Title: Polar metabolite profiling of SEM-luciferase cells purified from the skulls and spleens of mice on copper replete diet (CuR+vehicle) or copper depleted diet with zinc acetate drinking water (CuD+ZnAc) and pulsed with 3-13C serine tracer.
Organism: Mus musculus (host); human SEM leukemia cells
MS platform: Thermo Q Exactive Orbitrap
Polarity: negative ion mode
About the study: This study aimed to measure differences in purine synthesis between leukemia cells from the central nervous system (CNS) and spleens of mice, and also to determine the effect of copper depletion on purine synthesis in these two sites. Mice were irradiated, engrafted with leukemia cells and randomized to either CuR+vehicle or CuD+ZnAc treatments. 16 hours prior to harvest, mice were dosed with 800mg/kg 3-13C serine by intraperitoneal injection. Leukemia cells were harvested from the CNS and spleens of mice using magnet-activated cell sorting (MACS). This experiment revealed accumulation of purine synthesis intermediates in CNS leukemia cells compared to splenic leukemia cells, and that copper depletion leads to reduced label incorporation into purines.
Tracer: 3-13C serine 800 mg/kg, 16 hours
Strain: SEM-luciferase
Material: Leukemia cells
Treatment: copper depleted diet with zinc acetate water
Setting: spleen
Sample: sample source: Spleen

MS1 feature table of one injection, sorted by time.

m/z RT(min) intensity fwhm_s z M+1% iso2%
145.037 7.33 9.1e5 8 - - -
323.043 7.33 7.6e5 23 - - -
174.963 7.33 6.0e5 9 - - -
100.012 7.33 5.2e5 11 - - -
346.047 7.33 4.8e5 17 - - -
174.041 7.35 1.8e6 51 - - -
347.044 7.35 1.8e6 23 - - -
318.052 7.35 1.5e6 20 - - -
134.865 7.35 1.1e6 28 - - -
307.032 7.35 4.5e5 22 - - -
230.998 7.35 3.8e5 14 - - -
145.061 7.37 3.2e6 9 - - -
94.925 7.37 2.5e6 30 - - -
246.058 7.37 1.2e6 31 - - -
319.032 7.37 1.2e6 30 - - -
179.056 7.37 1.0e6 13 - - -
161.036 7.37 5.4e5 15 - - -
290.041 7.37 5.2e5 14 - - -
279.061 7.37 5.1e5 7 - - -
136.863 7.37 4.7e5 21 - - -
311.053 7.37 2.5e5 12 - - -
92.928 7.39 3.5e6 30 - - -
313.034 7.39 6.0e5 14 - - -
290.088 7.39 5.6e5 7 - - -
335.027 7.39 4.8e5 17 - - -
219.051 7.41 2.9e6 26 - - -
145.001 7.41 1.8e6 6 - - -
132.868 7.41 1.7e6 22 - - -
145.026 7.41 1.5e6 9 - - -
313.007 7.41 8.5e5 18 - - -
212.003 7.41 6.0e5 24 - - -
328.037 7.41 5.2e5 18 - - -
129.039 7.41 4.6e5 10 - - -
96.922 7.41 4.2e5 14 - - -
145.032 7.43 1.2e6 14 - - -
130.889 7.43 4.9e5 21 - - -
168.837 7.43 4.7e5 11 - - -
145.024 7.45 3.2e6 21 - - -
345.028 7.45 1.9e6 24 - - -
196.986 7.45 1.8e6 21 - - -
299.022 7.45 8.5e5 7 - - -
170.834 7.45 8.4e5 14 - - -
72.017 7.45 2.9e5 11 - - -
329.033 7.47 2.1e6 19 - - -
216.994 7.47 2.1e6 23 - - -
321.967 7.47 1.5e6 14 - - -
91.717 7.47 5.6e5 13 - - -
108.902 7.47 5.0e5 29 - - -
351.038 7.47 4.6e5 24 - - -
233.078 7.49 3.4e6 15 - - -
286.001 7.49 2.5e6 11 - - -
247.046 7.49 2.4e6 24 - - -
160.842 7.49 1.8e6 14 - - -
70.946 7.49 9.9e5 17 - - -
222.992 7.49 8.9e5 21 - - -
159.845 7.49 7.3e5 10 - - -
285.990 7.49 7.2e5 21 - - -
128.892 7.49 6.5e5 24 - - -
215.068 7.51 2.6e6 16 - - -
244.023 7.51 1.4e6 29 - - -
178.976 7.51 8.1e5 23 - - -
161.843 7.51 7.8e5 10 - - -
214.013 7.51 5.2e5 18 - - -
375.039 7.52 2.4e6 23 - - -
512.151 7.52 6.9e5 16 - - -
144.968 7.54 3.5e6 19 - - -
185.004 7.54 1.1e6 30 - - -
198.983 7.54 9.3e5 19 - - -
303.050 7.54 5.5e5 7 - - -
181.995 7.56 1.6e6 19 - - -
144.996 7.56 8.9e5 22 - - -
140.983 7.56 8.0e5 21 - - -
344.032 7.56 6.7e5 23 - - -
144.989 7.56 6.2e5 13 - - -
162.840 7.58 1.9e6 15 - - -
175.014 7.58 1.9e6 24 - - -
145.046 7.58 7.3e5 9 - - -
246.020 7.58 4.5e5 16 - - -
142.015 7.58 4.2e5 9 - - -
74.025 7.58 3.3e5 9 - - -
215.033 7.60 2.1e6 23 - - -
145.027 7.60 1.7e6 15 - - -
144.970 7.60 1.5e6 8 - - -
88.012 7.60 9.5e5 21 - - -
86.001 7.60 8.8e5 15 - - -
294.078 7.60 6.9e5 8 - - -
293.052 7.60 6.1e5 13 - - -
374.042 7.60 6.1e5 26 - - -
211.002 7.62 3.6e6 13 - - -
183.007 7.62 2.9e6 33 - - -
278.999 7.62 2.3e6 21 - - -
308.099 7.62 1.7e6 14 - - -
359.044 7.62 1.7e6 17 - - -
275.041 7.62 1.6e6 15 - - -
212.999 7.62 1.1e6 23 - - -
217.030 7.62 8.3e5 19 - - -
288.120 7.62 5.9e5 9 - - -
291.073 7.62 5.5e5 18 - - -
201.022 7.64 1.8e6 11 - - -
72.943 7.64 1.7e6 16 - - -
174.962 7.64 1.7e6 7 - - -
124.988 7.64 1.3e6 14 - - -
439.150 7.64 1.1e6 16 - - -
201.018 7.64 9.5e5 26 - - -
164.836 7.64 6.2e5 23 - - -
163.074 7.66 3.6e6 15 - - -
175.087 7.66 2.2e6 10 - - -
383.048 7.66 1.4e6 27 - - -
390.037 7.66 1.3e6 18 - - -
165.032 7.66 1.1e6 9 - - -
235.046 7.66 1.1e6 26 - - -
217.036 7.66 1.0e6 25 - - -
562.955 7.66 9.8e5 17 - - -
206.031 7.66 8.7e5 31 - - -
331.046 7.66 8.1e5 19 - - -
237.062 7.66 7.3e5 9 - - -
197.808 7.68 2.9e6 27 - - -
123.062 7.68 1.7e6 10 - - -
199.805 7.68 1.6e6 24 - - -
175.010 7.68 1.2e6 7 - - -
175.041 7.68 1.2e6 14 - - -
350.032 7.68 9.9e5 9 - - -
233.067 7.68 9.2e5 18 - - -
409.100 7.68 9.1e5 38 - - -
352.029 7.68 9.0e5 13 - - -
201.052 7.68 8.6e5 19 - - -
396.972 7.68 8.6e5 21 - - -
165.047 7.68 8.6e5 10 - - -
74.025 7.68 7.2e5 11 - - -
200.020 7.68 6.9e5 7 - - -
349.998 7.68 6.7e5 9 - - -
172.025 7.68 5.7e5 21 - - -
141.020 7.68 4.5e5 22 - - -
335.027 7.68 4.0e5 16 - - -
78.959 7.68 3.4e5 9 - - -
549.176 7.70 3.5e6 10 1 20 32
364.058 7.70 1.7e6 18 - - -
391.089 7.70 1.4e6 17 - - -
215.057 7.70 1.3e6 18 - - -
130.062 7.70 1.2e6 17 - - -
308.068 7.70 1.1e6 14 - - -
578.950 7.70 1.1e6 15 - - -
187.025 7.70 7.6e5 27 - - -
308.982 7.70 7.5e5 25 - - -
276.988 7.70 6.1e5 19 - - -
357.069 7.71 2.0e6 11 - - -
125.025 7.71 1.3e6 19 - - -
155.035 7.71 9.3e5 15 - - -
368.089 7.71 9.0e5 8 - - -
263.041 7.71 6.4e5 17 - - -
275.014 7.71 4.1e5 19 - - -
179.020 7.71 3.1e5 15 - - -
337.059 7.73 2.7e6 17 1 14 -
195.811 7.73 2.6e6 24 - - -
369.086 7.73 2.3e6 10 1 16 46
245.039 7.73 1.8e6 46 - - -
402.118 7.73 1.2e6 15 - - -
152.996 7.73 1.2e6 39 - - -
264.058 7.73 6.6e5 13 - - -
379.070 7.73 6.3e5 29 - - -
153.020 7.73 5.5e5 21 - - -
274.038 7.73 4.7e5 11 - - -
607.135 7.73 4.4e5 5 - - -
438.096 7.73 3.0e5 10 - - -
280.973 7.75 9.9e5 18 - - -
336.063 7.75 8.2e5 16 - - -
665.123 7.75 7.6e5 16 - - -
466.134 7.75 6.2e5 14 - - -
598.177 7.75 5.7e5 10 - - -
125.001 7.75 4.4e5 18 - - -
679.250 7.75 4.2e5 5 - - -
652.070 7.75 3.9e5 13 - - -
141.981 7.75 3.6e5 6 - - -
159.067 7.75 3.3e5 11 - - -
139.985 7.77 2.4e6 16 - - -
222.999 7.77 1.5e6 10 - - -
764.212 7.77 6.7e5 14 - - -
310.068 7.77 6.2e5 14 - - -
177.041 7.77 5.4e5 24 - - -
397.089 7.77 3.7e5 9 - - -
327.058 7.77 3.6e5 11 - - -
269.015 7.77 3.1e5 6 - - -
169.015 7.79 2.6e6 14 1 14 -
588.177 7.79 2.5e6 14 1 37 -
72.993 7.79 2.2e6 26 - - -
342.077 7.79 1.0e6 13 - - -
302.102 7.79 8.5e5 11 - - -
130.051 7.79 7.8e5 24 - - -
386.124 7.79 7.3e5 14 - - -
288.971 7.79 6.4e5 16 - - -
118.999 7.79 5.0e5 18 - - -
725.210 7.79 4.6e5 7 - - -
181.027 7.79 4.4e5 8 - - -
451.091 7.79 3.5e5 10 - - -
420.129 7.79 3.3e5 7 - - -
664.121 7.81 2.7e6 14 - - -
448.124 7.81 2.2e6 15 1 31 -
226.049 7.81 1.2e6 14 - - -
428.110 7.81 8.2e5 9 - - -
299.102 7.81 8.2e5 10 - - -
663.154 7.81 6.5e5 16 - - -
468.105 7.81 6.0e5 13 - - -
513.095 7.81 5.7e5 8 - - -
78.959 7.81 5.3e5 11 - - -
193.036 7.81 5.0e5 15 - - -
345.144 7.81 4.9e5 6 - - -
228.965 7.81 4.9e5 10 - - -
439.091 7.81 4.6e5 10 - - -
137.025 7.81 4.4e5 21 - - -
295.886 7.81 4.1e5 16 - - -
265.038 7.81 4.0e5 6 - - -
392.134 7.81 3.4e5 8 - - -
291.084 7.81 3.2e5 10 - - -
490.087 7.81 2.9e5 5 - - -
353.055 7.83 3.2e6 18 1 15 -
151.004 7.83 1.5e6 13 - - -
363.056 7.83 8.8e5 17 - - -
228.082 7.83 8.4e5 15 - - -
383.065 7.83 8.2e5 18 - - -
340.062 7.83 7.2e5 22 - - -
316.118 7.83 7.1e5 13 - - -
92.048 7.83 6.7e5 13 - - -
448.020 7.83 6.4e5 11 - - -
431.121 7.83 6.2e5 13 - - -
114.056 7.83 4.9e5 18 - - -
166.999 7.83 4.5e5 15 - - -
199.991 7.83 4.4e5 13 - - -
167.005 7.83 3.9e5 10 - - -
394.993 7.83 3.9e5 11 - - -
138.002 7.83 3.6e5 10 - - -
277.975 7.83 3.4e5 8 - - -
356.112 7.83 2.9e5 11 - - -
298.157 7.83 2.6e5 11 - - -
362.994 7.83 2.4e5 10 - - -
212.003 7.85 2.5e6 14 - - -
281.471 7.85 1.9e6 22 2 29 -
165.002 7.85 1.3e6 11 - - -
166.055 7.85 1.3e6 16 - - -
331.556 7.85 1.2e6 13 - - -
291.969 7.85 7.9e5 13 - - -
234.981 7.85 7.3e5 17 - - -
275.093 7.85 5.2e5 19 - - -
260.993 7.85 3.6e5 11 - - -
293.966 7.85 3.6e5 9 - - -
265.149 7.85 3.6e5 8 - - -
136.993 7.85 3.3e5 10 - - -
130.999 7.85 3.2e5 15 - - -
142.015 7.85 3.2e5 13 - - -
199.171 7.85 3.2e5 8 - - -
139.023 7.85 3.0e5 9 - - -
382.067 7.85 2.7e5 13 - - -
236.998 7.85 2.7e5 9 - - -
304.061 7.87 1.7e6 21 - - -
402.015 7.87 1.2e6 11 - - -
137.007 7.87 1.1e6 9 - - -
138.015 7.87 1.1e6 9 - - -
320.965 7.87 1.0e6 16 - - -
170.009 7.87 1.0e6 13 - - -
122.991 7.87 9.1e5 19 - - -
419.065 7.87 5.3e5 11 - - -
433.029 7.87 5.1e5 9 - - -
430.113 7.87 4.8e5 11 - - -
109.041 7.87 3.8e5 17 - - -
107.992 7.87 3.3e5 14 - - -
125.018 7.89 2.1e6 15 - - -
232.984 7.89 2.1e6 19 - - -
121.012 7.89 1.2e6 11 - - -
274.972 7.89 7.5e5 17 - - -
430.010 7.89 6.5e5 8 - - -
192.989 7.89 6.4e5 11 - - -
212.076 7.89 6.3e5 15 - - -
229.959 7.89 5.4e5 17 - - -
122.025 7.89 4.8e5 25 - - -
123.009 7.89 4.7e5 21 - - -
366.971 7.89 4.4e5 22 - - -
401.058 7.89 4.1e5 11 - - -
176.024 7.89 3.5e5 8 - - -
98.025 7.89 3.0e5 7 - - -
441.090 7.89 2.9e5 9 - - -
434.133 7.89 2.7e5 10 - - -
138.986 7.91 1.9e6 24 - - -
127.999 7.91 9.3e5 27 - - -
136.041 7.91 7.5e5 15 - - -
249.062 7.91 6.5e5 19 - - -
254.079 7.91 5.0e5 16 - - -
250.029 7.91 3.7e5 10 - - -
112.052 7.91 3.3e5 7 - - -
336.072 7.91 2.8e5 11 - - -
96.960 7.91 2.6e5 6 - - -
383.987 7.92 2.2e6 13 1 21 -
432.026 7.92 2.2e6 16 - - -
349.042 7.92 6.6e5 21 - - -
116.035 7.92 6.6e5 16 - - -
603.160 7.92 4.6e5 8 - - -
495.081 7.92 4.5e5 13 - - -
100.986 7.92 3.7e5 14 - - -
273.977 7.92 3.4e5 7 - - -
152.989 7.94 2.0e6 33 - - -
335.063 7.94 1.3e6 14 - - -
165.020 7.94 8.0e5 18 - - -
503.056 7.94 6.8e5 14 - - -
409.044 7.94 5.7e5 14 - - -
126.020 7.94 3.7e5 17 - - -
114.020 7.94 3.0e5 9 - - -
146.046 7.96 2.3e6 21 - - -
678.140 7.96 1.2e6 8 1 32 -
538.084 7.96 1.1e6 7 - - -
331.051 7.96 8.9e5 17 - - -
95.980 7.96 6.2e5 11 - - -
404.015 7.96 4.1e5 8 - - -
184.992 7.96 3.8e5 8 - - -
352.955 7.96 3.7e5 13 - - -
435.079 7.98 3.0e6 17 - - -
89.025 7.98 2.2e6 31 - - -
203.020 7.98 2.1e6 9 - - -
283.265 7.98 1.7e6 23 - - -
189.004 7.98 1.4e6 17 - - -
110.991 7.98 1.3e6 21 - - -
544.070 7.98 9.1e5 7 - - -
251.078 7.98 6.9e5 10 - - -
121.030 7.98 6.7e5 17 - - -
693.124 7.98 4.4e5 6 - - -
102.056 7.98 3.4e5 15 - - -
343.043 7.98 2.7e5 10 - - -
131.024 7.98 2.4e5 10 - - -
303.466 8.00 2.6e6 13 - - -
80.965 8.00 1.4e6 30 - - -
408.060 8.00 1.3e6 25 - - -
110.025 8.00 7.9e5 15 - - -
168.985 8.00 6.3e5 11 - - -
96.978 8.00 5.1e5 14 - - -
86.025 8.00 4.3e5 14 - - -
135.971 8.00 2.5e5 10 - - -
381.111 8.02 2.3e6 13 - - -
540.054 8.02 1.7e6 13 - - -
393.050 8.02 1.6e6 13 - - -
421.063 8.02 1.3e6 9 - - -
426.938 8.02 1.1e6 22 - - -
389.035 8.02 1.1e6 8 - - -
336.328 8.02 9.7e5 15 - - -
363.039 8.02 8.0e5 14 - - -
340.204 8.02 7.4e5 24 - - -
608.161 8.04 2.2e6 8 - - -
570.999 8.04 2.1e6 8 - - -
365.037 8.04 1.5e6 22 - - -
407.064 8.04 6.6e5 13 - - -
662.105 8.06 3.0e6 13 1 33 -
127.052 8.06 1.6e6 8 - - -
557.144 8.08 2.2e6 9 - - -
392.037 8.08 1.0e6 9 - - -
607.939 8.10 2.8e6 10 - - -
624.069 8.12 1.4e6 8 - - -
787.121 8.13 2.3e6 11 - - -
79.957 8.13 1.4e6 10 - - -
175.066 8.15 3.3e6 15 - - -
353.994 8.15 2.3e6 10 - - -
117.008 8.17 2.7e6 29 - - -
73.030 8.21 2.0e6 33 - - -
354.066 8.21 1.8e6 19 - - -
302.045 8.25 3.5e6 17 - - -
91.717 8.27 2.6e6 22 - - -
88.012 8.27 1.9e6 29 - - -
114.028 8.27 1.7e6 11 - - -
490.514 8.29 1.8e6 9 - - -
175.069 8.31 2.5e6 9 - - -
131.035 8.31 2.4e6 34 - - -
253.003 8.34 2.9e6 19 - - -
375.004 8.44 2.4e6 32 - - -
324.095 8.48 2.7e6 11 - - -
131.046 8.50 2.5e6 10 - - -
549.058 8.50 2.4e6 9 - - -
139.004 8.50 1.5e6 14 - - -
254.992 8.50 1.3e6 11 - - -
210.983 8.54 1.9e6 10 - - -
344.007 8.55 2.0e6 8 - - -
529.087 8.55 1.1e6 11 - - -
247.047 8.57 2.0e6 18 - - -
321.047 8.59 2.4e6 21 - - -
146.039 8.59 2.3e6 9 - - -
487.202 8.61 1.7e6 13 - - -
185.969 8.61 1.6e6 21 - - -
426.939 8.61 1.4e6 6 - - -
511.067 8.61 1.0e6 10 - - -
665.119 8.63 2.9e6 10 - - -
168.013 8.63 2.5e6 102 - - -
322.079 8.63 1.0e6 14 - - -
146.036 8.63 8.8e5 7 - - -
83.025 8.63 8.6e5 7 - - -
118.051 8.63 8.0e5 11 - - -
229.977 8.65 2.7e6 10 - - -
329.031 8.65 1.6e6 10 - - -
229.959 8.65 1.6e6 30 - - -
262.018 8.65 1.4e6 11 - - -
98.967 8.65 1.4e6 67 - - -
361.048 8.65 1.3e6 8 - - -
710.160 8.65 1.0e6 8 - - -
152.060 8.67 3.1e6 11 - - -
535.028 8.67 1.7e6 26 - - -
409.100 8.67 1.7e6 23 - - -
460.107 8.67 1.6e6 8 - - -
